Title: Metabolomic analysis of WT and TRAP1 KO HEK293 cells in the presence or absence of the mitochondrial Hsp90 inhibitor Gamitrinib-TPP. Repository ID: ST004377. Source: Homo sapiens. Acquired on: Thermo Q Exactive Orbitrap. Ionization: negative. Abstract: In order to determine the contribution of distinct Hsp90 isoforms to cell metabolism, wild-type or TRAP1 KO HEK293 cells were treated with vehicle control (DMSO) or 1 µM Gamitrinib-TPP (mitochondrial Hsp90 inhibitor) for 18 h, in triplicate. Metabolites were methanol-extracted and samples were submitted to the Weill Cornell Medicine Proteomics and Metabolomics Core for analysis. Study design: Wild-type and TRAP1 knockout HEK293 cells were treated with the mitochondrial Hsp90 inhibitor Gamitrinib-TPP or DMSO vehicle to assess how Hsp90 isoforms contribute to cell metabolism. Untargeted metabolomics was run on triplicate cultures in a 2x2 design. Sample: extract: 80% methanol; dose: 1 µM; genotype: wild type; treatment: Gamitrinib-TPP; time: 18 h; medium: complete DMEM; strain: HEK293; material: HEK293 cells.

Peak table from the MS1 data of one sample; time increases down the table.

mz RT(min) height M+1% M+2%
174.965 3.95 3.5e4 - -
165.078 3.97 1.8e5 - -
141.022 3.99 4.5e4 - -
134.007 4.03 5.1e4 - -
150.056 4.10 3.8e4 - -
236.093 4.15 3.4e4 - -
147.012 4.19 3.1e4 - -
137.011 4.19 2.6e4 - -
202.109 4.21 7.7e4 - -
130.041 4.21 3.0e4 - -
91.030 4.23 6.7e4 - -
93.021 4.23 3.0e4 - -
135.045 4.28 1.5e5 - -
150.056 4.32 1.5e5 - -
375.031 4.34 1.1e5 - -
435.052 4.34 8.6e4 - -
411.008 4.34 4.3e4 - -
391.005 4.34 4.0e4 - -
165.056 4.34 3.2e4 - -
457.034 4.37 6.8e4 - -
138.056 4.37 4.5e4 - -
248.973 4.39 4.8e4 - -
144.020 4.39 3.0e4 - -
91.030 4.41 8.0e4 - -
206.040 4.41 4.3e4 - -
281.108 4.41 4.2e4 - -
204.043 4.43 1.4e5 - -
250.070 4.43 3.7e4 - -
376.034 4.43 2.7e4 - -
371.060 4.54 1.2e5 25 -
141.023 4.54 4.5e4 - -
166.051 4.56 1.1e5 - -
142.975 4.56 4.1e4 - -
156.912 4.56 2.8e4 - -
170.833 4.58 3.5e4 - -
133.052 4.61 7.0e4 - -
130.041 4.61 2.9e4 - -
91.030 4.63 8.8e4 - -
111.031 4.63 7.0e4 - -
197.043 4.63 7.0e4 - -
